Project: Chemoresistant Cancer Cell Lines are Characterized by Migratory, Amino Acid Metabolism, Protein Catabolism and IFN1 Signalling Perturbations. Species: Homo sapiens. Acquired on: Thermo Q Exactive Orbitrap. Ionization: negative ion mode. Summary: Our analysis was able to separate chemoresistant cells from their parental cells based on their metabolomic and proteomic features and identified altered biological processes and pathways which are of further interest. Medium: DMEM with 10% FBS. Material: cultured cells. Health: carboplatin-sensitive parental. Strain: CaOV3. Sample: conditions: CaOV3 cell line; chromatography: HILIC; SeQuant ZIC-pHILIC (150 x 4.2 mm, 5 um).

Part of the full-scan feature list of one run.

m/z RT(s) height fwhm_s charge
644.6515 914 8.8e5 8 -
182.0431 914 7.7e5 10 -
474.9625 914 7.5e5 5 -
485.9204 914 7.1e5 6 -
477.9074 914 7.0e5 5 -
393.7910 914 6.5e5 5 -
262.8417 914 6.4e5 15 -
509.8203 914 6.3e5 10 -
286.0599 915 4.2e6 10 -
341.9031 915 3.9e6 10 -
285.9417 915 3.9e6 10 -
402.8069 915 3.7e6 38 -
343.9000 915 3.6e6 12 -
323.9370 915 2.7e6 9 -
462.7629 915 2.5e6 34 -
526.7373 915 1.6e6 35 -
586.6930 915 1.6e6 7 -
441.8512 915 1.5e6 9 -
345.8971 915 1.5e6 9 -
391.9054 915 1.4e6 8 -
449.8646 915 1.4e6 9 -
308.8502 915 1.2e6 15 -
568.7270 915 1.1e6 7 -
267.9756 915 1.1e6 10 -
390.8358 915 1.1e6 8 -
580.6763 915 9.8e5 8 -
232.0100 915 9.6e5 6 -
518.7248 915 9.0e5 31 -
499.8112 915 8.9e5 9 -
210.0283 915 7.7e5 7 -
398.7914 915 7.1e5 5 -
418.7525 915 6.9e5 14 -
287.9390 915 6.8e5 9 -
359.0447 915 6.8e5 6 -
357.9739 915 6.5e5 6 -
555.8289 915 6.5e5 7 -
563.7861 915 6.1e5 5 -
356.7985 916 5.2e6 15 -
422.7700 916 5.0e6 32 1
120.9486 916 4.6e6 47 -
354.8015 916 3.9e6 24 -
480.7286 916 3.8e6 14 -
160.0613 916 3.5e6 9 -
420.7728 916 3.5e6 34 1
202.8860 916 3.4e6 38 -
300.8370 916 2.7e6 33 -
358.7953 916 2.5e6 25 -
482.7253 916 1.9e6 28 -
520.7221 916 1.9e6 31 -
478.7320 916 1.8e6 32 -
439.8544 916 1.6e6 8 -
464.7604 916 1.4e6 35 -
522.7189 916 1.3e6 31 -
344.0181 916 1.2e6 12 -
505.8270 916 1.2e6 8 -
598.6436 916 1.2e6 12 -
584.6973 916 9.8e5 14 -
626.6856 916 8.5e5 5 -
489.8587 916 8.0e5 6 -
623.7417 916 7.9e5 9 -
97.9777 916 7.9e5 19 -
565.7829 916 7.8e5 9 -
628.0557 916 7.4e5 9 -
559.7690 916 7.3e5 5 -
567.7792 916 7.2e5 5 -
606.0748 916 6.8e5 9 -
594.6502 916 6.7e5 5 -
392.7923 916 6.5e5 5 -
451.7505 916 6.3e5 4 -
202.9340 916 6.1e5 11 -
528.6775 916 6.1e5 5 -
218.0200 916 6.0e5 8 -
646.6497 916 6.0e5 7 -
318.8031 917 4.5e6 12 -
414.7573 917 4.1e6 15 -
538.6873 917 2.7e6 13 -
416.7538 917 2.6e6 17 -
540.6845 917 2.3e6 25 -
401.8584 917 2.3e6 11 -
412.7604 917 2.0e6 15 -
474.7133 917 2.0e6 7 -
399.8614 917 2.0e6 11 -
472.7161 917 1.9e6 13 -
459.8173 917 1.8e6 10 -
396.8426 917 1.7e6 8 -
530.6739 917 1.5e6 8 -
596.6469 917 1.5e6 5 -
462.7019 917 1.3e6 5 -
403.8556 917 1.2e6 11 -
461.8146 917 1.2e6 10 -
536.6918 917 1.1e6 10 -
319.9215 917 1.1e6 11 -
321.9185 917 1.1e6 10 -
470.7194 917 1.1e6 15 -
378.7597 917 1.1e6 6 -
542.6821 917 1.0e6 5 -
424.7386 917 1.0e6 5 -
476.7111 917 1.0e6 11 -
534.6699 917 1.0e6 11 -
320.8002 917 9.8e5 16 -
578.6794 917 9.1e5 13 -
516.7070 917 9.0e5 19 -
394.7613 917 8.8e5 6 -
458.7476 917 8.3e5 24 -
638.6361 917 8.2e5 8 -
453.7174 917 7.2e5 4 -
240.0015 917 6.2e5 6 -
297.9602 917 5.7e5 5 -
393.7625 917 5.7e5 5 -
432.7229 918 4.5e6 6 1
376.7614 918 3.9e6 6 -
372.7675 918 3.9e6 7 -
490.6823 918 3.5e6 5 1
136.9144 918 3.1e6 43 -
176.9100 918 3.1e6 33 -
550.6373 918 2.7e6 5 -
532.6716 918 2.0e6 8 -
430.7262 918 1.9e6 7 -
552.6350 918 1.5e6 6 -
590.6306 918 1.5e6 4 -
436.7175 918 1.5e6 5 -
517.7760 918 1.5e6 5 -
488.6843 918 1.3e6 6 -
458.6946 918 1.3e6 4 -
588.6346 918 1.1e6 5 -
656.6019 918 1.1e6 5 -
457.8207 918 1.1e6 10 -
610.5943 918 1.0e6 5 -
600.6406 918 9.7e5 8 -
519.7726 918 9.7e5 7 -
654.6059 918 9.6e5 4 -
489.6700 918 9.1e5 6 -
403.7436 918 9.0e5 5 -
592.6268 918 8.2e5 5 -
461.7016 918 8.1e5 4 -
515.7791 918 8.0e5 6 -
371.7561 918 7.9e5 5 -
520.6583 918 7.2e5 4 -
429.7150 918 7.0e5 7 -
658.5989 918 6.4e5 5 -
426.7068 919 3.1e6 16 -
312.7870 919 2.8e6 27 -
484.6654 919 2.7e6 21 -
370.7440 919 2.2e6 15 -
548.6400 919 2.1e6 5 -
482.6675 919 2.0e6 23 -
542.6234 919 2.0e6 24 -
486.6625 919 1.9e6 21 -
544.6209 919 1.6e6 23 -
608.5960 919 1.6e6 5 -
422.7130 919 1.5e6 15 -
606.6002 919 1.4e6 5 -
494.6763 919 1.4e6 6 -
559.5911 919 9.2e5 19 -
480.6699 919 9.2e5 5 -
575.7352 919 9.0e5 9 -
468.6743 919 7.1e5 4 -
352.7824 919 6.9e5 25 -
577.7324 919 6.8e5 6 -
460.6929 919 6.8e5 6 -
527.6336 919 6.7e5 4 -
487.6735 919 6.7e5 5 -
664.5549 919 6.6e5 5 -
368.7481 920 4.5e6 17 -
364.7543 920 2.9e6 18 -
424.7101 920 2.9e6 19 -
792.4230 920 2.8e6 19 -
798.4148 920 2.0e6 18 -
428.7029 920 1.6e6 16 -
540.6260 920 1.6e6 21 -
647.5274 920 1.3e6 18 -
591.5663 920 9.9e5 18 -
644.5726 920 9.8e5 16 -
600.5827 920 9.6e5 16 -
588.5708 920 7.3e5 18 -
854.3765 920 7.2e5 18 -
602.5800 920 6.4e5 22 -
618.5482 921 3.3e6 18 1
796.4179 921 3.2e6 19 -
556.5944 921 1.7e6 17 -
676.5067 921 1.6e6 18 1
546.6180 921 7.1e5 5 -
207.8835 921 6.7e5 17 -
682.4981 921 6.7e5 7 -
708.4813 921 6.3e5 14 -
775.5601 921 6.1e5 17 -
786.5095 922 2.1e6 16 -
566.5808 922 1.9e6 16 -
332.7500 922 1.7e6 18 -
622.5424 922 1.7e6 18 -
554.6736 922 1.4e6 19 -
531.6109 922 1.1e6 15 -
508.6222 922 1.1e6 17 -
736.4626 922 1.0e6 17 -
533.6083 922 1.0e6 17 -
441.7150 922 9.7e5 16 -
783.5486 922 9.2e5 17 -
624.5394 922 8.3e5 15 -
387.7129 922 6.9e5 14 -
476.6478 922 6.1e5 11 -
